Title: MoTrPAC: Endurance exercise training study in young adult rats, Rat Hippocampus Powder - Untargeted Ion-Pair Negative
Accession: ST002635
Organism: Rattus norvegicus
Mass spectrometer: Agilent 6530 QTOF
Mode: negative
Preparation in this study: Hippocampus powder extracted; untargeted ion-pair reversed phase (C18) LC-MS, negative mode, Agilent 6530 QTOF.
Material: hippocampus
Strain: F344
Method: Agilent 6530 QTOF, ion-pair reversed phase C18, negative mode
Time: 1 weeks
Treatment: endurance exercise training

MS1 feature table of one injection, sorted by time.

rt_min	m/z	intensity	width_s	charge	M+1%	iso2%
13.17	742.044	1.1e3	9	-	-	-
13.17	573.025	1.0e3	6	-	-	-
13.19	627.033	2.0e3	47	-	-	-
13.19	635.032	1.8e3	34	-	-	-
13.19	579.034	1.7e3	16	-	-	-
13.19	637.035	1.6e3	6	-	-	-
13.19	611.040	1.5e3	10	-	-	-
13.19	595.028	1.2e3	6	-	-	-
13.19	937.057	1.0e3	13	-	-	-
13.21	771.035	1.7e3	16	-	-	-
13.21	625.042	1.6e3	9	-	-	-
13.21	821.042	1.4e3	11	-	-	-
13.21	875.052	1.1e3	10	-	-	-
13.21	702.051	1.0e3	11	-	-	-
13.21	640.042	9.9e2	10	-	-	-
13.22	631.030	1.5e3	27	-	-	-
13.22	867.039	1.5e3	6	-	-	-
13.22	676.040	1.2e3	10	-	-	-
13.22	907.053	1.0e3	11	-	-	-
13.24	687.039	2.0e3	25	-	-	-
13.24	737.045	1.8e3	11	1	42	-
13.24	529.025	1.2e3	7	-	-	-
13.24	606.025	1.0e3	16	-	-	-
13.26	669.032	2.1e3	26	-	-	-
13.26	653.041	1.9e3	11	-	-	-
13.26	841.036	1.6e3	10	1	52	-
13.26	581.029	1.5e3	19	-	-	-
13.26	885.054	1.4e3	20	-	-	-
13.26	760.050	1.1e3	13	-	-	-
13.26	949.048	1.1e3	15	-	-	-
13.27	655.035	1.9e3	29	-	-	-
13.27	693.042	1.9e3	35	-	-	-
13.27	639.038	1.9e3	12	-	-	-
13.27	747.038	1.7e3	26	-	-	-
13.27	647.036	1.7e3	8	-	-	-
13.27	675.041	1.6e3	18	-	-	-
13.27	785.045	1.6e3	21	1	46	-
13.27	849.046	1.4e3	15	-	-	-
13.27	692.034	1.3e3	6	-	-	-
13.27	885.034	1.3e3	9	-	-	-
13.27	613.039	1.3e3	6	-	-	-
13.27	690.036	1.2e3	21	-	-	-
13.27	565.047	1.1e3	11	-	-	-
13.27	957.052	1.1e3	12	-	-	-
13.27	577.028	1.0e3	11	-	-	-
13.29	715.048	1.9e3	5	-	-	-
13.29	611.033	1.8e3	28	-	-	-
13.29	733.043	1.7e3	23	-	-	-
13.29	713.048	1.6e3	6	-	-	-
13.29	793.051	1.4e3	13	-	-	-
13.29	563.021	1.4e3	19	-	-	-
13.29	931.051	1.2e3	24	-	-	-
13.29	708.049	1.0e3	16	-	-	-
13.30	759.032	2.0e3	9	-	-	-
13.30	693.032	1.9e3	9	-	-	-
13.30	615.038	1.7e3	22	-	-	-
13.30	623.039	1.7e3	23	-	-	-
13.30	474.980	1.4e3	6	-	-	-
13.30	621.027	1.2e3	11	-	-	-
13.30	712.032	1.1e3	8	-	-	-
13.32	771.044	1.7e3	11	1	50	-
13.32	843.059	1.7e3	8	-	-	-
13.32	685.048	1.5e3	13	-	-	-
13.32	571.020	1.2e3	20	-	-	-
13.34	841.054	2.2e3	11	-	-	-
13.34	609.041	1.4e3	10	-	-	-
13.34	511.016	1.3e3	8	-	-	-
13.34	549.020	1.3e3	21	-	-	-
13.34	579.018	1.2e3	9	-	-	-
13.34	744.044	1.1e3	8	-	-	-
13.34	714.030	1.0e3	10	-	-	-
13.35	695.033	2.4e3	49	-	-	-
13.35	691.033	2.2e3	16	-	-	-
13.35	705.035	2.1e3	10	-	-	-
13.35	601.031	2.0e3	36	-	-	-
13.35	775.038	2.0e3	8	-	-	-
13.35	720.047	1.4e3	14	-	-	-
13.35	919.067	1.3e3	9	-	-	-
13.35	594.041	1.1e3	12	-	-	-
13.35	692.048	1.1e3	4	-	-	-
13.35	630.030	1.0e3	9	-	-	-
13.37	735.045	2.1e3	39	-	-	-
13.37	647.045	2.1e3	6	-	-	-
13.37	659.041	1.8e3	12	-	-	-
13.37	589.035	1.5e3	16	-	-	-
13.37	752.045	1.5e3	13	-	-	-
13.37	907.055	1.5e3	32	-	-	-
13.37	609.024	1.3e3	11	-	-	-
13.37	734.050	1.2e3	9	-	-	-
13.37	513.993	1.1e3	14	-	-	-
13.37	959.050	1.1e3	14	-	-	-
13.37	985.041	1.1e3	18	-	-	-
13.37	971.075	1.1e3	9	-	-	-
13.37	660.036	1.0e3	15	-	-	-
13.39	779.053	2.0e3	15	-	-	-
13.39	763.039	1.9e3	27	-	-	-
13.39	893.049	1.7e3	13	-	-	-
13.39	603.029	1.7e3	6	-	-	-
13.39	722.041	1.5e3	15	-	-	-
13.39	879.052	1.4e3	23	-	-	-
13.39	909.056	1.4e3	33	-	-	-
13.39	555.022	1.4e3	6	-	-	-
13.39	760.034	1.3e3	6	-	-	-
13.39	666.045	1.2e3	16	-	-	-
13.39	788.052	1.1e3	20	-	-	-
13.39	955.054	1.1e3	25	-	-	-
13.39	664.022	1.1e3	22	-	-	-
13.39	537.022	1.1e3	39	-	-	-
13.39	644.037	1.1e3	11	-	-	-
13.40	771.048	2.3e3	34	-	-	-
13.40	633.035	2.3e3	52	1	66	-
13.40	755.046	2.1e3	24	-	-	-
13.40	767.041	2.1e3	24	-	-	-
13.40	719.050	2.0e3	14	-	-	-
13.40	569.022	1.9e3	22	-	-	-
13.40	653.028	1.9e3	8	-	-	-
13.40	613.028	1.9e3	21	-	-	-
13.40	883.056	1.8e3	42	-	-	-
13.40	593.030	1.8e3	31	-	-	-
13.40	551.031	1.7e3	43	-	-	-
13.40	641.036	1.7e3	27	-	-	-
13.40	889.054	1.5e3	21	-	-	-
13.40	449.149	1.5e3	4	-	-	-
13.40	899.055	1.4e3	18	-	-	-
13.40	937.047	1.3e3	13	-	-	-
13.40	535.019	1.1e3	6	-	-	-
13.40	678.046	1.0e3	8	-	-	-
13.42	697.039	2.6e3	44	-	-	-
13.42	663.035	2.1e3	31	-	-	-
13.42	703.044	2.1e3	19	-	-	-
13.42	861.052	2.0e3	40	-	-	-
13.42	863.046	1.9e3	23	1	45	-
13.42	619.026	1.9e3	37	-	-	-
13.42	514.285	1.4e3	6	-	-	-
13.42	931.066	1.3e3	29	-	-	-
13.42	943.065	1.2e3	18	-	-	-
13.42	985.007	1.1e3	9	-	-	-
13.42	971.041	1.1e3	9	-	-	-
13.42	872.058	1.1e3	13	-	-	-
13.42	626.033	1.0e3	16	-	-	-
13.42	585.028	9.9e2	16	-	-	-
13.44	749.044	2.3e3	47	-	-	-
13.44	707.042	2.2e3	38	-	-	-
13.44	681.032	2.1e3	42	-	-	-
13.44	673.038	2.0e3	16	-	-	-
13.44	661.038	1.8e3	18	-	-	-
13.44	601.022	1.8e3	7	-	-	-
13.44	587.022	1.5e3	38	-	-	-
13.44	581.023	1.5e3	21	-	-	-
13.44	792.048	1.5e3	10	-	-	-
13.44	742.056	1.4e3	16	-	-	-
13.44	933.064	1.3e3	34	-	-	-
13.44	945.050	1.2e3	29	-	-	-
13.44	912.050	1.0e3	20	-	-	-
13.45	683.037	2.3e3	28	1	59	-
13.45	739.044	2.3e3	36	-	-	-
13.45	751.044	2.2e3	23	-	-	-
13.45	458.239	1.6e3	7	-	-	-
13.45	901.063	1.6e3	10	-	-	-
13.45	929.049	1.6e3	12	-	-	-
13.45	919.055	1.6e3	47	-	-	-
13.45	915.059	1.6e3	27	-	-	-
13.45	903.057	1.5e3	17	1	55	-
13.45	115.921	1.4e3	31	-	-	-
13.45	631.028	1.4e3	7	-	-	-
13.45	704.034	1.2e3	14	-	-	-
13.45	939.066	1.1e3	21	-	-	-
13.45	539.023	9.8e2	13	-	-	-
13.47	803.048	2.8e3	41	-	-	-
13.47	555.353	2.6e3	7	-	-	-
13.47	789.048	2.6e3	45	-	-	-
13.47	709.038	2.5e3	43	-	-	-
13.47	769.042	2.5e3	53	-	-	-
13.47	665.035	2.4e3	39	-	-	-
13.47	316.921	2.3e3	15	-	-	-
13.47	711.039	2.3e3	32	-	-	-
13.47	837.051	2.2e3	50	1	59	-
13.47	593.021	2.0e3	7	-	-	-
13.47	637.029	1.8e3	14	1	52	-
13.47	717.042	1.8e3	47	1	61	-
13.47	629.033	1.8e3	37	-	-	-
13.47	895.052	1.8e3	23	-	-	-
13.47	730.046	1.7e3	9	-	-	-
13.47	855.045	1.7e3	11	-	-	-
13.47	893.063	1.6e3	24	-	-	-
13.47	583.029	1.4e3	7	-	-	-
13.47	722.051	1.3e3	6	-	-	-
13.47	921.076	1.3e3	8	-	-	-
13.49	765.039	2.9e3	17	-	-	-
13.49	835.048	2.6e3	35	-	-	-
13.49	819.045	2.2e3	23	-	-	-
13.49	773.047	2.1e3	29	-	-	-
13.49	753.043	2.0e3	58	-	-	-
13.49	689.042	2.0e3	26	-	-	-
13.49	847.053	1.9e3	41	-	-	-
13.49	891.057	1.9e3	20	-	-	-
13.49	859.043	1.8e3	10	-	-	-
13.49	834.054	1.8e3	22	-	-	-
13.49	881.056	1.5e3	26	-	-	-
13.49	772.040	1.4e3	9	-	-	-
13.49	854.046	1.2e3	12	-	-	-
13.49	935.079	1.2e3	6	-	-	-
13.49	884.047	1.1e3	13	-	-	-
13.49	828.056	1.1e3	20	-	-	-
13.49	555.013	1.1e3	15	-	-	-
13.49	554.013	1.1e3	12	-	-	-
13.49	543.019	1.0e3	7	-	-	-
13.50	677.034	3.0e3	51	-	-	-
13.50	781.043	2.3e3	30	1	63	-
13.50	705.045	2.2e3	12	-	-	-
13.50	643.030	2.0e3	38	-	-	-
13.50	859.058	2.0e3	22	-	-	-
13.50	887.055	1.7e3	23	-	-	-
13.50	554.008	1.4e3	15	-	-	-
13.50	597.022	1.4e3	6	-	-	-
13.50	925.059	1.3e3	11	-	-	-
13.50	832.046	1.2e3	14	-	-	-
13.52	651.031	2.1e3	21	-	-	-
13.52	869.058	2.1e3	34	-	-	-
13.52	873.055	2.0e3	37	-	-	-
13.52	671.039	2.0e3	33	-	-	-
13.52	857.051	1.9e3	31	-	-	-
13.52	724.050	1.8e3	10	-	-	-
13.52	740.052	1.6e3	8	-	-	-
13.52	591.022	1.6e3	9	-	-	-
13.52	579.026	1.5e3	18	-	-	-
13.52	650.039	1.2e3	14	-	-	-
13.52	850.064	1.2e3	7	-	-	-
13.52	559.028	1.1e3	8	-	-	-
13.52	932.056	9.9e2	12	-	-	-
13.54	801.049	2.4e3	47	-	-	-
13.54	675.031	2.3e3	15	-	-	-
13.54	867.056	2.1e3	43	-	-	-
13.54	833.051	2.1e3	35	-	-	-
13.54	865.052	2.0e3	20	-	-	-
13.54	645.037	1.9e3	11	-	-	-
13.54	780.052	1.5e3	20	-	-	-
13.54	897.057	1.4e3	21	-	-	-
13.54	615.025	1.4e3	12	-	-	-
13.54	607.023	1.4e3	14	-	-	-
13.54	858.066	1.3e3	8	-	-	-
13.54	567.012	1.1e3	13	-	-	-
13.54	712.034	1.1e3	6	-	-	-
13.55	761.044	2.5e3	32	-	-	-
13.55	747.035	2.4e3	4	-	-	-
13.55	667.034	2.0e3	48	-	-	-
13.55	657.036	1.8e3	36	-	-	-
13.55	774.048	1.7e3	31	-	-	-
13.55	927.060	1.5e3	36	-	-	-
13.55	617.018	1.4e3	11	-	-	-
13.55	856.054	1.4e3	22	-	-	-
13.55	666.030	1.4e3	32	-	-	-
13.55	636.030	1.2e3	8	-	-	-
13.55	904.065	1.2e3	10	-	-	-
13.55	979.058	1.2e3	10	-	-	-
13.55	947.076	1.1e3	16	-	-	-
13.55	416.276	1.1e3	5	-	-	-
13.55	642.038	1.0e3	19	-	-	-
13.55	545.019	9.8e2	10	-	-	-
13.57	715.039	2.8e3	28	1	54	-
13.57	825.049	2.5e3	34	-	-	-
13.57	510.131	2.5e3	6	-	-	-
13.57	532.112	2.5e3	5	-	-	-
13.57	719.035	2.4e3	20	-	-	-
13.57	765.045	2.3e3	47	-	-	-
13.57	839.046	2.2e3	44	-	-	-
13.57	863.060	2.1e3	25	-	-	-
13.57	685.035	2.1e3	44	-	-	-
13.57	702.055	1.9e3	16	-	-	-
13.57	845.054	1.9e3	31	-	-	-
13.57	637.020	1.8e3	12	-	-	-
13.57	724.042	1.6e3	23	-	-	-
13.57	748.049	1.5e3	14	-	-	-
13.57	686.031	1.5e3	22	-	-	-
13.57	631.023	1.5e3	25	-	-	-
13.57	698.047	1.3e3	27	-	-	-
13.57	644.036	1.2e3	10	-	-	-
13.57	484.278	1.1e3	12	-	-	-
13.57	947.056	1.1e3	16	-	-	-
13.57	626.038	9.8e2	13	-	-	-
13.59	783.048	2.7e3	44	-	-	-
13.59	787.045	2.6e3	51	-	-	-
13.59	743.041	2.6e3	35	-	-	-
13.59	821.050	2.3e3	29	-	-	-
13.59	703.041	2.2e3	10	-	-	-
13.59	689.031	2.0e3	11	-	-	-
13.59	706.041	1.7e3	20	-	-	-
13.59	826.039	1.7e3	8	-	-	-
13.59	917.055	1.6e3	6	-	-	-
13.59	742.049	1.6e3	14	-	-	-
13.59	848.051	1.6e3	21	-	-	-
13.59	688.043	1.4e3	6	-	-	-
13.59	736.055	1.3e3	20	-	-	-
13.59	754.051	1.3e3	25	-	-	-
13.59	820.057	1.3e3	7	-	-	-
13.59	939.052	1.3e3	13	-	-	-
13.59	672.029	1.3e3	15	-	-	-
13.59	945.060	1.3e3	23	-	-	-
13.59	896.064	1.3e3	47	-	-	-
13.59	898.060	1.1e3	17	-	-	-
13.59	957.056	1.0e3	8	-	-	-
13.60	733.036	2.7e3	35	-	-	-
13.60	759.043	2.5e3	43	-	-	-
13.60	725.039	2.3e3	37	-	-	-
13.60	713.026	2.3e3	10	-	-	-
13.60	773.041	2.3e3	21	-	-	-
13.60	647.032	2.2e3	33	1	54	86
13.60	817.054	2.2e3	25	-	-	-
13.60	699.032	2.2e3	10	-	-	-
13.60	746.040	1.9e3	19	-	-	-
13.60	881.066	1.8e3	23	1	74	-
13.60	710.042	1.7e3	30	-	-	-
13.60	659.040	1.7e3	9	-	-	-
13.60	913.057	1.6e3	21	-	-	-
13.60	905.064	1.4e3	10	-	-	-
13.60	772.047	1.3e3	20	-	-	-
13.60	910.059	1.3e3	20	-	-	-
13.60	668.027	1.2e3	13	-	-	-
13.60	636.019	1.2e3	18	-	-	-
13.60	652.036	1.1e3	23	-	-	-
13.60	399.323	1.1e3	35	-	-	-
13.60	624.033	1.0e3	9	-	-	-
13.62	693.030	2.5e3	21	-	-	-
13.62	748.039	2.4e3	9	-	-	-
13.62	797.044	2.4e3	23	-	-	-
13.62	831.051	2.4e3	28	-	-	-
13.62	735.034	1.9e3	6	1	69	-
13.62	843.054	1.8e3	23	1	75	-
13.62	617.086	1.7e3	10	-	-	-
13.62	901.052	1.6e3	28	-	-	-
13.62	812.042	1.6e3	13	-	-	-
13.62	877.056	1.6e3	39	-	-	-
13.62	884.064	1.5e3	12	-	-	-
13.62	768.046	1.5e3	8	-	-	-
13.62	808.048	1.5e3	22	-	-	-
13.62	599.015	1.4e3	24	-	-	-
13.62	846.055	1.3e3	18	-	-	-
13.62	718.043	1.3e3	6	-	-	-
13.62	862.044	1.3e3	9	-	-	-
13.62	878.071	1.2e3	27	-	-	-
13.62	603.016	1.1e3	10	-	-	-
13.62	680.041	1.0e3	19	-	-	-
13.62	658.033	1.0e3	10	-	-	-
13.64	996.741	3.8e3	66	-	-	-
13.64	445.200	3.0e3	6	-	-	-
13.64	823.048	2.6e3	44	-	-	-
13.64	701.031	2.6e3	21	-	-	-
13.64	727.035	2.4e3	44	1	68	-
13.64	841.051	2.3e3	20	-	-	-
13.64	815.049	2.2e3	30	-	-	-
13.64	720.041	1.8e3	8	-	-	-
13.64	887.062	1.7e3	5	-	-	-
13.64	875.060	1.7e3	15	-	-	-
13.64	790.055	1.7e3	22	-	-	-
13.64	879.052	1.7e3	28	-	-	-
13.64	639.019	1.5e3	8	-	-	-
13.64	872.061	1.5e3	8	-	-	-
13.64	658.050	1.2e3	10	-	-	-
13.64	1123.012	1.2e3	11	-	-	-
13.64	892.057	1.2e3	24	-	-	-
13.64	949.060	1.1e3	11	-	-	-
13.64	902.067	1.0e3	20	-	-	-
13.65	911.764	4.1e3	71	-	-	-
13.65	741.041	2.8e3	32	1	52	-
13.65	829.053	2.7e3	35	-	-	-
13.65	851.059	2.4e3	14	1	70	-
13.65	709.043	2.4e3	13	-	-	-
13.65	747.038	2.4e3	22	-	-	-
13.65	775.044	2.3e3	36	1	66	-
13.65	805.044	2.1e3	33	-	-	-
13.65	809.046	2.1e3	46	1	82	-
13.65	755.043	2.0e3	8	-	-	-
13.65	849.053	2.0e3	29	-	-	-
13.65	813.049	1.9e3	48	-	-	-
13.65	838.060	1.8e3	31	-	-	-
13.65	627.022	1.7e3	11	-	-	-
13.65	816.065	1.4e3	14	-	-	-
13.65	696.035	1.4e3	33	-	-	-
13.65	674.049	1.1e3	9	-	-	-
13.67	362.158	4.4e3	6	-	-	-
13.67	277.181	3.7e3	9	1	19	-
13.67	777.042	3.1e3	39	-	-	-
13.67	811.049	2.7e3	48	-	-	-
13.67	827.047	2.4e3	34	-	-	-
13.67	751.038	2.4e3	22	-	-	-
13.67	785.048	2.1e3	31	-	-	-
13.67	855.054	1.9e3	50	-	-	-
13.67	804.059	1.8e3	19	-	-	-
13.67	806.057	1.8e3	34	-	-	-
13.67	661.020	1.8e3	19	-	-	-
13.67	734.037	1.6e3	10	-	-	-
13.67	895.065	1.5e3	13	-	-	-
13.67	678.031	1.5e3	20	-	-	-
13.67	704.054	1.4e3	17	-	-	-
13.67	700.047	1.3e3	11	-	-	-
13.67	635.018	1.3e3	17	-	-	-
13.67	870.061	1.3e3	22	-	-	-
13.67	430.292	1.3e3	8	-	-	-
13.67	670.038	1.2e3	28	-	-	-
13.67	593.017	1.2e3	4	-	-	-
